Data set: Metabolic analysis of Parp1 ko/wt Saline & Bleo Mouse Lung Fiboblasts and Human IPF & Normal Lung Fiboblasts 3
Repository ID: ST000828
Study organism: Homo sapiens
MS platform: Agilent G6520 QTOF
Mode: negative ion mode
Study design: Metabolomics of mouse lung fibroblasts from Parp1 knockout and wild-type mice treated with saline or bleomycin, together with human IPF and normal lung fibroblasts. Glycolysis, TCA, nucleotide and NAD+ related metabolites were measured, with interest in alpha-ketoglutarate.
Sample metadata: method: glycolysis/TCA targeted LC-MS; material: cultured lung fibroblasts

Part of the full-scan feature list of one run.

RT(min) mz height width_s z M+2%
17.33 491.041 6.4e2 5 - -
17.35 445.016 1.2e3 8 - -
17.35 103.003 1.1e3 18 - -
17.35 401.027 8.7e2 14 - -
17.35 163.022 6.4e2 12 - -
17.35 505.036 5.0e2 9 - -
17.37 318.977 1.1e3 19 - -
17.37 116.967 9.7e2 39 - -
17.37 1036.143 8.0e2 7 1 -
17.37 801.052 6.8e2 6 - -
17.37 475.032 5.6e2 8 - -
17.37 479.008 4.7e2 17 - -
17.38 367.008 1.0e3 19 - -
17.38 697.133 7.9e2 6 - -
17.38 281.248 5.8e2 54 - -
17.38 512.990 5.7e2 9 - -
17.40 171.137 1.0e3 16 - -
17.40 680.106 9.7e2 21 - -
17.40 264.038 9.4e2 19 - -
17.40 241.218 6.7e2 9 - -
17.40 193.051 5.7e2 5 - -
17.42 348.988 1.1e3 11 - -
17.42 378.975 9.5e2 9 - -
17.42 264.041 8.5e2 17 - -
17.42 581.958 7.9e2 93 - -
17.42 682.124 7.9e2 18 - -
17.42 720.101 5.3e2 25 - -
17.42 531.089 4.8e2 10 - -
17.43 160.961 7.2e2 19 - -
17.43 296.969 6.9e2 11 - -
17.43 547.053 6.5e2 15 - -
17.43 801.065 6.0e2 13 - -
17.43 939.999 5.1e2 81 - -
17.45 1096.169 1.2e3 15 1 -
17.45 168.990 1.1e3 16 - -
17.45 408.982 9.4e2 11 - -
17.45 601.050 8.7e2 9 - -
17.45 831.072 7.2e2 14 - -
17.45 446.961 4.8e2 14 - -
17.47 194.926 1.0e3 9 - -
17.47 171.134 8.2e2 27 - -
17.47 309.993 7.6e2 13 - -
17.47 792.138 6.5e2 11 - -
17.47 176.984 6.1e2 14 - -
17.47 700.121 5.8e2 17 - -
17.48 1044.174 5.4e2 14 - -
17.50 388.000 1.2e3 10 - -
17.50 378.971 1.2e3 11 - -
17.52 194.932 7.8e2 6 - -
17.52 416.962 5.4e2 9 - -
17.52 905.096 5.3e2 13 - -
17.52 572.062 5.2e2 7 - -
17.52 280.997 4.9e2 8 - -
17.52 208.070 4.7e2 23 - -
17.53 808.133 9.8e2 30 - -
17.53 389.969 5.2e2 19 - -
17.53 456.096 5.2e2 12 - -
17.55 357.992 8.5e2 5 - -
17.57 192.960 6.2e2 20 - -
17.57 290.959 5.7e2 10 - -
17.57 728.995 5.6e2 58 - -
17.57 822.105 5.4e2 15 - -
17.57 792.130 5.3e2 13 - -
17.58 946.127 1.0e3 12 1 -
17.58 896.020 9.3e2 29 - -
17.58 289.946 6.2e2 8 - -
17.58 168.987 5.8e2 5 - -
17.58 788.147 5.3e2 14 - -
17.58 693.972 5.2e2 63 - -
17.60 332.057 1.2e3 12 - -
17.60 1088.144 4.8e2 19 - -
17.62 558.060 9.3e2 7 - -
17.62 267.033 7.3e2 7 - -
17.62 163.022 6.8e2 10 - -
17.62 256.091 6.7e2 18 - -
17.63 198.954 1.0e3 20 - -
17.63 366.925 7.9e2 16 - -
17.63 241.215 6.8e2 6 - -
17.63 882.022 5.8e2 44 - -
17.63 976.135 5.2e2 12 - -
17.65 287.954 9.3e2 12 - -
17.65 171.138 7.9e2 12 - -
17.65 665.347 7.6e2 11 - -
17.65 744.061 5.3e2 11 - -
17.65 968.090 5.1e2 7 - -
17.65 130.086 4.9e2 9 - -
17.67 606.076 8.8e2 12 - -
17.67 193.051 6.6e2 13 - -
17.67 540.049 5.7e2 20 - -
17.67 702.069 5.3e2 11 - -
17.68 249.029 9.2e2 12 - -
17.68 176.983 8.3e2 32 - -
17.68 299.006 8.0e2 10 - -
17.68 768.086 6.0e2 12 - -
17.68 270.956 5.7e2 8 - -
17.68 253.915 5.2e2 8 - -
17.68 864.084 4.8e2 11 - -
17.70 161.008 1.2e3 15 - -
17.70 313.967 7.9e2 19 - -
17.70 200.984 7.4e2 10 - -
